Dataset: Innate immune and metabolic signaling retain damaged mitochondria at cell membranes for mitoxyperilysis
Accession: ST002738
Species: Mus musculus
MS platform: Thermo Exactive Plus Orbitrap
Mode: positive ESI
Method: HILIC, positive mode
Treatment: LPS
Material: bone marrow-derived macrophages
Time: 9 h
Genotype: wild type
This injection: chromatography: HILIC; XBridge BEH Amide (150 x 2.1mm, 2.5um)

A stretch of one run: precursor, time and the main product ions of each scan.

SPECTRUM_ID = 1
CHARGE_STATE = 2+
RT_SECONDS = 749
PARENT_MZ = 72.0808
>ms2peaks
72.081  100, 57.058  2, 55.055  5

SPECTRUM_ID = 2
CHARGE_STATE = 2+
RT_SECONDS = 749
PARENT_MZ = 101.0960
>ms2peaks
60.045  4, 59.061  7, 59.049  5, 57.070  100, 55.055  24
53.003  6

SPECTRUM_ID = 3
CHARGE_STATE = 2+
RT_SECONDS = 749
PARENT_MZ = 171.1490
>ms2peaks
171.149  100, 153.074  4, 126.128  5, 114.128  5, 112.095  21
111.092  8, 100.112  4, 89.071  81, 83.086  14, 72.081  15
72.044  53, 55.055  5

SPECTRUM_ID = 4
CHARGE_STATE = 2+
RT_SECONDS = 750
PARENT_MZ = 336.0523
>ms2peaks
230.392  48, 225.039  53, 187.687  45, 168.511  45, 164.143  48
138.655  45, 134.837  43, 127.510  41, 126.212  42, 93.933  36
88.741  40, 85.875  41, 79.822  45, 75.194  35, 72.081  100
71.037  83, 66.150  38, 63.698  38

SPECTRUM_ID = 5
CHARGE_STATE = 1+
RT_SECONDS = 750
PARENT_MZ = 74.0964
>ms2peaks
74.096  100, 74.060  1

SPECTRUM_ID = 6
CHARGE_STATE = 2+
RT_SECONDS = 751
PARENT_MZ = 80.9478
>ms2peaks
98.964  1, 89.860  1, 86.978  1, 80.948  100, 79.054  14
78.192  1, 71.534  1, 71.129  1, 59.027  1, 58.446  1
57.795  1, 54.034  7, 53.039  5

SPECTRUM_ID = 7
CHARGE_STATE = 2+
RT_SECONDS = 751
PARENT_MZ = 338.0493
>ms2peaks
327.347  22, 251.351  22, 241.031  18, 221.912  23, 193.792  18
183.084  73, 182.081  94, 170.621  19, 160.043  28, 154.087  100
98.096  20, 97.986  18, 91.622  30, 72.188  18, 72.081  27
71.037  86, 58.065  32, 52.322  18

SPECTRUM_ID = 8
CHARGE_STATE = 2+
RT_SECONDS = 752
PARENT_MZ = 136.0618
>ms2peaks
154.025  2, 136.062  100, 119.035  1, 91.054  1, 60.544  1

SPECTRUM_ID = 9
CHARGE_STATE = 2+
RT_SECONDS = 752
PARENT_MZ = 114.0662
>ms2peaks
114.066  100, 104.082  1, 97.084  2, 97.065  1, 96.081  3
90.948  4, 86.096  2, 86.071  10, 86.060  2, 79.054  3
72.937  4, 72.081  11, 72.045  1, 71.049  1, 70.065  6
69.070  2, 58.065  2, 55.055  1

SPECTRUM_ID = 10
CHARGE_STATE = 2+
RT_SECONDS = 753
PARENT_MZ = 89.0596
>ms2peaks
107.536  3, 107.458  3, 99.223  3, 91.623  4, 89.060  100
79.768  2, 72.081  5, 72.044  12, 71.239  3, 71.141  3
61.566  3, 60.784  3, 58.029  3, 54.227  2, 53.931  2

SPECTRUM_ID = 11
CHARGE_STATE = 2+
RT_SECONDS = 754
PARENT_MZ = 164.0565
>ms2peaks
164.057  100, 147.030  1, 137.046  3, 131.974  1, 121.051  3
119.035  1, 113.964  4, 96.056  1, 91.622  1, 90.063  1
89.060  1, 58.074  2, 57.070  1

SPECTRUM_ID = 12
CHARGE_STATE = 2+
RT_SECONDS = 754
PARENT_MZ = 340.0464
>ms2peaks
280.545  57, 249.907  71, 200.887  65, 198.175  52, 136.301  58
123.716  56, 112.575  59, 110.258  50, 107.184  51, 104.317  49
95.086  52, 73.034  56, 71.037  100, 69.320  45, 63.920  43
56.845  45, 53.662  52

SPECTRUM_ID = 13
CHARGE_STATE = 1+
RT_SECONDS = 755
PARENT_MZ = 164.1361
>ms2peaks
147.030  40, 137.046  100, 121.051  99, 119.035  26, 96.056  27
90.063  28, 89.060  36, 58.074  51, 57.070  40

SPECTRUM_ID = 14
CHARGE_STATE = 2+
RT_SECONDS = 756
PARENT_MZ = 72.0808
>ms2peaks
72.081  100, 57.058  2, 55.055  5

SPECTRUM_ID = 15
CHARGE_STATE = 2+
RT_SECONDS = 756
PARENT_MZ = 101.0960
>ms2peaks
59.061  10, 59.049  5, 57.070  100, 55.055  27, 53.003  5

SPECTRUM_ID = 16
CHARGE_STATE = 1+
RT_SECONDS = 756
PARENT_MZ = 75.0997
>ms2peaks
75.100  100, 75.055  1, 74.931  1

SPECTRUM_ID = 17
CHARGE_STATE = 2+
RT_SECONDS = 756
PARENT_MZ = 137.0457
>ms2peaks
137.046  100, 120.081  3, 119.035  1, 110.035  1, 109.076  3
109.065  1, 96.081  1, 95.085  1, 94.065  1, 94.040  1
81.070  1, 59.680  1

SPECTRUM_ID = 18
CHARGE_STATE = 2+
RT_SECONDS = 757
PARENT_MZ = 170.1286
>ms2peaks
170.129  11, 152.071  23, 111.092  100, 92.049  4, 70.065  14
68.050  8, 59.061  6

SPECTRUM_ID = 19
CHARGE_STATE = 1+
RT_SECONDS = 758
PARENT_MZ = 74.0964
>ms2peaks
74.096  100, 74.060  1

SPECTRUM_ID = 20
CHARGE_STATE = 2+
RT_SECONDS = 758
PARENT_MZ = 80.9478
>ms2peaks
91.612  1, 80.948  100, 79.054  20, 76.052  1, 74.855  1
72.339  1, 62.227  1, 62.102  1, 56.407  1, 54.034  20
53.039  5

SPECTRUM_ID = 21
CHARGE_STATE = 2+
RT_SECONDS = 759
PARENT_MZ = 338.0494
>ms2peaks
350.783  24, 324.808  19, 302.471  23, 292.980  22, 282.053  19
205.331  20, 190.506  21, 187.521  21, 183.085  33, 182.082  100
160.043  33, 155.090  34, 124.361  22, 114.037  21, 96.995  25
96.210  22, 75.225  19, 71.037  77

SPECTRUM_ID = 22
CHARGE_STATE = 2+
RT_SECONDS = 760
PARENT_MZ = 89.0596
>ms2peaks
102.111  2, 95.024  2, 92.691  3, 89.060  100, 87.004  4
72.081  10, 72.044  13, 70.653  2, 68.791  2, 61.934  2
61.765  3, 60.868  2, 59.036  2, 58.029  4, 55.350  2
54.143  2, 53.781  2, 50.941  2

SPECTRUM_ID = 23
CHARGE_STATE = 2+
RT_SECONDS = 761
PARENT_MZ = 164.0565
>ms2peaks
164.057  100, 147.030  1, 137.046  3, 131.974  1, 121.051  4
119.035  1, 113.964  3, 90.063  2, 89.060  1, 58.074  1
57.070  2

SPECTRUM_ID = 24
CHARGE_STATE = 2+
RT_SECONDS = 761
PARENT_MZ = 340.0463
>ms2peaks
136.120  22, 135.117  27, 121.101  23, 109.101  26, 97.101  59
96.089  28, 95.086  43, 84.089  22, 83.086  71, 82.073  24
81.070  39, 71.037  23, 70.073  28, 69.070  100, 67.054  41
57.070  34, 57.034  42, 55.055  43

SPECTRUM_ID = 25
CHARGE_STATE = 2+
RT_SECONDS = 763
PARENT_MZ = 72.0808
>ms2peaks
72.081  100, 57.058  2, 55.055  6

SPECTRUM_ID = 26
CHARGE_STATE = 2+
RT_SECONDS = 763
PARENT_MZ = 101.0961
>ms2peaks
59.061  10, 59.049  5, 57.070  100, 55.055  27, 53.003  7

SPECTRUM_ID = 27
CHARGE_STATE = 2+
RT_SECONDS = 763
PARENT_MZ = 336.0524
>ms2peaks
338.038  62, 236.578  55, 216.688  44, 214.891  49, 175.128  56
145.921  50, 141.907  44, 116.395  45, 115.954  46, 107.675  44
91.622  94, 88.699  45, 87.615  43, 85.573  43, 78.649  45
72.081  76, 71.037  100, 53.476  50

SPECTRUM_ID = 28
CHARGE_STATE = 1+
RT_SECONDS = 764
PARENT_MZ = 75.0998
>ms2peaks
75.100  100, 75.063  1, 74.931  2

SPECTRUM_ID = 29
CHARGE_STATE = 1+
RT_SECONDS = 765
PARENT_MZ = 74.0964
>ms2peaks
74.096  100, 74.060  1

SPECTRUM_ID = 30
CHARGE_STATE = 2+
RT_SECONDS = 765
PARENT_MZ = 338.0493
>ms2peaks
298.665  22, 294.408  30, 278.731  21, 183.085  36, 182.082  76
177.951  18, 166.547  19, 155.090  23, 154.086  29, 133.137  19
107.225  19, 83.085  27, 81.070  33, 72.081  22, 71.037  100
67.054  33, 58.065  19, 55.055  19

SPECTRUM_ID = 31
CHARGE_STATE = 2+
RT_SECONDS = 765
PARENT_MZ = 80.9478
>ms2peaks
80.948  100, 79.054  19, 63.217  1, 56.087  1, 54.114  1
54.034  7, 53.039  3

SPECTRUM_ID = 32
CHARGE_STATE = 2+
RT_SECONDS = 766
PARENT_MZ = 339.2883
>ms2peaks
339.289  16, 135.117  26, 121.101  35, 111.117  15, 109.101  30
107.086  21, 97.101  50, 95.086  59, 93.070  24, 83.086  81
81.070  52, 79.054  14, 71.086  22, 69.070  100, 67.054  38
57.070  38, 57.034  44, 55.055  43

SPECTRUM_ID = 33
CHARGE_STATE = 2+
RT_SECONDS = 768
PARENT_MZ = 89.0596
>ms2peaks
108.958  4, 98.162  3, 96.009  5, 91.622  5, 90.948  4
89.060  100, 87.004  33, 86.710  3, 75.898  3, 75.496  4
72.937  7, 72.081  7, 72.044  13, 66.461  3, 61.095  3
60.179  2, 58.029  2, 51.787  2

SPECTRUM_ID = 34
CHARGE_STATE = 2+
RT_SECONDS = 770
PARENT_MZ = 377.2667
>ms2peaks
243.087  25, 171.149  100, 58.065  11

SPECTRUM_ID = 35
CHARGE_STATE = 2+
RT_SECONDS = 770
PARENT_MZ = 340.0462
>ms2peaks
238.682  27, 226.190  27, 206.815  25, 186.300  21, 184.188  20
143.167  22, 141.412  22, 97.101  26, 95.085  49, 83.546  20
83.085  32, 73.034  34, 71.037  25, 69.070  48, 59.061  100
58.517  20, 58.342  19, 57.034  27

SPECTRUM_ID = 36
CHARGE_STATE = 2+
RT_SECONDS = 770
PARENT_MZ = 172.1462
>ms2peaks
155.126  31, 154.142  12, 115.095  5, 114.111  8, 97.084  16
96.081  11, 59.069  46, 58.065  100, 55.055  6

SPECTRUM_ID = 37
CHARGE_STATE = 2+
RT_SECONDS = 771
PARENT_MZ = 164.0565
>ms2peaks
164.057  100, 137.046  3, 121.051  2, 119.035  2, 90.063  2
89.060  2, 58.074  2, 57.070  3, 56.058  1, 55.055  1

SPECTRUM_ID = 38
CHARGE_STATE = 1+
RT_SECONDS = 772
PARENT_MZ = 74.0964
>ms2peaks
74.096  100, 74.060  1

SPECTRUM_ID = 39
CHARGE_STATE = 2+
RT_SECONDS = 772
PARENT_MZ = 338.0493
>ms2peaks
361.810  25, 267.912  21, 265.691  22, 217.655  26, 183.085  86
182.081  99, 178.961  22, 170.030  20, 154.086  92, 134.253  21
113.894  21, 95.086  52, 81.070  47, 72.081  24, 71.037  100
69.070  39, 67.054  36, 55.055  43

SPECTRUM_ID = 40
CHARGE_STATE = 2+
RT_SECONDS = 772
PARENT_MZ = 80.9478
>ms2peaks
89.599  2, 89.010  1, 80.948  100, 79.054  24, 78.550  2
78.039  1, 70.024  1, 69.134  1, 64.627  1, 63.333  1
54.034  6, 53.039  6

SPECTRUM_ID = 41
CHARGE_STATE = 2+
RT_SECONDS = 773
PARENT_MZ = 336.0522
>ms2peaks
300.671  22, 292.338  27, 285.893  22, 273.109  21, 261.405  21
221.068  20, 215.604  21, 201.263  20, 187.782  19, 180.507  22
180.230  25, 111.044  29, 103.641  22, 91.624  100, 91.620  44
72.081  24, 71.037  41, 55.907  19

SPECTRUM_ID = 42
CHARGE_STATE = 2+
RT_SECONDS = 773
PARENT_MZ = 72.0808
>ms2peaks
72.081  100, 57.058  3, 55.055  7, 55.018  1

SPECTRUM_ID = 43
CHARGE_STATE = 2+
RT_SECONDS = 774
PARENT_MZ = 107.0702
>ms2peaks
107.070  4, 91.622  4, 89.060  100, 63.044  8

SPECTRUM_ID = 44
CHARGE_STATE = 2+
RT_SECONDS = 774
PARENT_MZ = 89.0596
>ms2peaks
97.741  2, 90.948  4, 89.060  100, 87.004  10, 76.494  2
72.081  3, 72.044  6, 67.695  2, 64.576  2, 62.064  2
56.113  2, 55.909  2, 52.480  2, 51.683  2

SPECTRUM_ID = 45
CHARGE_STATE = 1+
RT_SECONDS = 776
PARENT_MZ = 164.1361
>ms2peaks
147.030  32, 137.046  100, 121.051  85, 119.035  32, 90.063  45
89.060  43, 58.073  68, 57.070  57

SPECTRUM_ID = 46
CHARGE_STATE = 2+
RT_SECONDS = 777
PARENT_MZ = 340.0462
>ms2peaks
227.079  21, 136.120  27, 97.101  59, 96.089  18, 95.085  58
84.089  22, 83.085  100, 81.070  74, 73.034  30, 71.086  22
71.037  18, 70.073  30, 69.070  100, 67.054  22, 59.061  66
57.070  35, 57.034  25, 55.055  65

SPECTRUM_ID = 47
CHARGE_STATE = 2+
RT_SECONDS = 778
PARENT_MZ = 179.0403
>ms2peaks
164.040  46, 161.096  61, 151.039  52, 137.096  38, 136.807  31
136.112  34, 134.097  33, 119.086  47, 118.564  34, 113.538  30
109.101  100, 96.696  44, 95.085  49, 95.049  39, 81.070  40
73.150  29, 59.049  59, 52.317  30

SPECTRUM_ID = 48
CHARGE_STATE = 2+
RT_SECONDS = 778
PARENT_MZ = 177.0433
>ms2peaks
177.041  29, 170.185  21, 159.117  44, 159.081  34, 153.937  100
149.023  27, 136.061  22, 135.926  41, 135.117  26, 131.085  24
130.414  26, 130.059  21, 121.101  49, 96.995  20, 95.086  21
77.105  21, 60.045  36, 59.049  49

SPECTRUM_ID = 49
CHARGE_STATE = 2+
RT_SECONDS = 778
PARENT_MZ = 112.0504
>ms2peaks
112.050  100, 95.024  9, 94.040  1, 69.045  3

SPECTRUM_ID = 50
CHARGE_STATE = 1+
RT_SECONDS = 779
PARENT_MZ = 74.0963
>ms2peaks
74.096  100, 74.060  1

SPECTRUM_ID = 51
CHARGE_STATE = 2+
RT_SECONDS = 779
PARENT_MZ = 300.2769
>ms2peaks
486.428  10, 460.412  21, 348.286  6, 347.291  6, 321.276  8
263.733  11, 140.143  48, 58.065  100

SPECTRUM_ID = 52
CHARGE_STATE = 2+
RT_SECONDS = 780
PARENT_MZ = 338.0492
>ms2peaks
361.790  18, 312.293  18, 290.891  18, 283.111  18, 223.782  17
210.257  16, 183.085  37, 182.081  85, 160.043  21, 154.086  36
135.154  17, 129.326  17, 101.683  16, 91.621  25, 73.034  25
72.081  21, 71.037  100, 61.736  16

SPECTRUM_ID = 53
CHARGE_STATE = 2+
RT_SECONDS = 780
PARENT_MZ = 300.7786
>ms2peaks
486.428  7, 461.415  8, 460.412  16, 348.286  5, 347.291  4
321.275  7, 264.234  5, 263.733  7, 141.147  6, 140.143  44
58.065  100

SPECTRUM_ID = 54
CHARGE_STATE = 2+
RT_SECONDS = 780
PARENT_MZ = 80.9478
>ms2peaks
93.631  2, 80.948  100, 79.054  27, 78.857  1, 65.039  1
62.962  1, 56.908  1, 54.034  11, 53.039  8, 52.496  1
52.278  1

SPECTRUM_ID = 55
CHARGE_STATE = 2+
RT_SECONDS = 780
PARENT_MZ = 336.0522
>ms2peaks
321.976  52, 297.892  48, 208.279  46, 183.170  48, 172.284  51
168.443  46, 163.017  44, 148.364  53, 147.656  47, 145.809  52
142.344  45, 139.133  47, 111.364  42, 100.112  50, 99.013  46
96.436  43, 96.029  50, 71.037  100

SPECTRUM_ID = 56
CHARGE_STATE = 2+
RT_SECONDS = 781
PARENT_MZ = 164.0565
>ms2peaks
164.057  100, 147.030  1, 137.046  4, 121.051  3, 119.035  2
100.021  1, 90.063  3, 89.060  3, 60.045  1, 58.074  3
57.070  2, 56.058  1, 55.055  1

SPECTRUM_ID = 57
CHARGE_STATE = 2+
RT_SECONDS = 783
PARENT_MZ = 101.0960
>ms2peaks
60.045  4, 59.061  7, 59.049  5, 57.070  100, 55.055  24
53.003  6

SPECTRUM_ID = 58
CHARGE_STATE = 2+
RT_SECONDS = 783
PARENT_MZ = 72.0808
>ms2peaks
72.081  100, 57.058  2, 55.055  6, 55.018  1

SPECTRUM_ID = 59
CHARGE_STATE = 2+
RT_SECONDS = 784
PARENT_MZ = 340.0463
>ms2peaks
223.434  19, 186.343  18, 179.040  23, 152.545  18, 130.260  19
129.440  18, 127.477  18, 117.407  19, 116.690  17, 110.244  22
91.622  25, 83.078  16, 82.375  19, 79.555  16, 77.962  18
73.034  44, 71.037  100, 59.061  21

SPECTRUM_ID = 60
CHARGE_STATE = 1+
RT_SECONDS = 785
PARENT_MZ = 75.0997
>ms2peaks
75.100  100, 75.063  1, 74.931  3

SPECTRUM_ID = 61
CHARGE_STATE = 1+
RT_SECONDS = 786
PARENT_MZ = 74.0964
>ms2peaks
74.096  100, 74.060  1

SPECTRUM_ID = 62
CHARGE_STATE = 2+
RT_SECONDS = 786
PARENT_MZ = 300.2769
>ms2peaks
486.428  9, 460.412  22, 348.286  6, 347.291  6, 321.276  8
263.733  11, 140.143  50, 58.065  100

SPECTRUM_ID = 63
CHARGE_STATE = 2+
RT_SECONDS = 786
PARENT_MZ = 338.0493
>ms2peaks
296.151  21, 245.827  22, 236.882  23, 206.925  19, 202.233  18
191.821  24, 183.085  27, 182.081  19, 177.044  32, 166.095  20
163.178  20, 156.458  20, 155.090  26, 154.086  27, 112.381  17
100.705  18, 73.034  35, 71.037  100

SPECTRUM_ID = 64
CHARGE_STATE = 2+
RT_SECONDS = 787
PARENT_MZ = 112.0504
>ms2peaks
112.051  100, 95.024  8, 94.040  1, 69.045  3

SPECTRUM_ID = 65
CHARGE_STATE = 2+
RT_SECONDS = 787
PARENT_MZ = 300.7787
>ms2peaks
486.428  7, 461.415  8, 460.412  16, 348.286  6, 347.291  5
321.275  6, 264.234  6, 263.733  8, 141.147  6, 140.143  47
59.069  4, 58.065  100

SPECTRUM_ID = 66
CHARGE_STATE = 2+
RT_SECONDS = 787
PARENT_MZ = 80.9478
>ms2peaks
80.948  100, 79.054  20, 77.196  1, 68.856  1, 67.105  1
65.039  1, 54.034  10, 53.039  5, 52.839  1, 50.638  1

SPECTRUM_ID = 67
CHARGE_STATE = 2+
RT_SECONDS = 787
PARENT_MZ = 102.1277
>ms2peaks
102.128  100, 74.096  10, 74.060  1, 72.081  2, 60.081  2
60.045  1, 58.074  2, 58.065  4, 57.070  7, 56.058  1

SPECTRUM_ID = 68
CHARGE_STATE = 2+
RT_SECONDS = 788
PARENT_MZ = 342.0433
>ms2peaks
229.154  95, 183.150  12, 86.096  25, 70.065  100

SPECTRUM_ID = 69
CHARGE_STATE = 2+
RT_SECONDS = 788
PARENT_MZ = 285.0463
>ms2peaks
153.041  100, 109.101  7, 95.086  10, 83.085  6, 71.085  7
69.070  7, 57.070  7

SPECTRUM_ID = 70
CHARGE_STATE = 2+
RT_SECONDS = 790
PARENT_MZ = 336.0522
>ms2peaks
318.927  25, 276.662  25, 275.791  26, 237.050  27, 193.929  28
193.052  31, 184.578  25, 143.059  25, 127.377  26, 105.856  23
100.112  26, 98.096  34, 96.358  22, 75.538  21, 72.081  27
71.129  25, 71.037  100, 58.065  23

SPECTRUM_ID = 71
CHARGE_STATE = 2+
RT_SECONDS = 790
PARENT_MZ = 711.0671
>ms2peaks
338.050  4, 285.047  13, 283.050  11, 181.037  9, 179.041  60
177.044  100, 88.064  9, 71.037  13

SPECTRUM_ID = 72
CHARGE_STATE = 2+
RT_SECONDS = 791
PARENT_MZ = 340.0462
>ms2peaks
274.094  56, 217.822  61, 213.268  48, 210.854  48, 152.415  43
130.567  50, 121.515  46, 103.363  40, 94.229  44, 89.351  42
86.354  42, 73.034  80, 72.610  42, 71.037  96, 66.373  40
59.061  100, 58.065  48, 50.956  44

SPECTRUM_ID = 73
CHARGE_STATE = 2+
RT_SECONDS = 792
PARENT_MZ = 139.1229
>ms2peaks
139.123  100, 124.100  2, 122.096  6, 111.092  11, 111.008  4
110.084  2, 98.096  13, 97.076  10, 96.081  12, 94.065  3
93.070  1, 84.081  2, 81.070  1, 80.948  3, 72.081  2
70.065  5, 68.997  5, 68.050  6

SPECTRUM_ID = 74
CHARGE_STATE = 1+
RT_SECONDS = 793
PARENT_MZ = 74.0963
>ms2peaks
74.096  100, 74.060  1
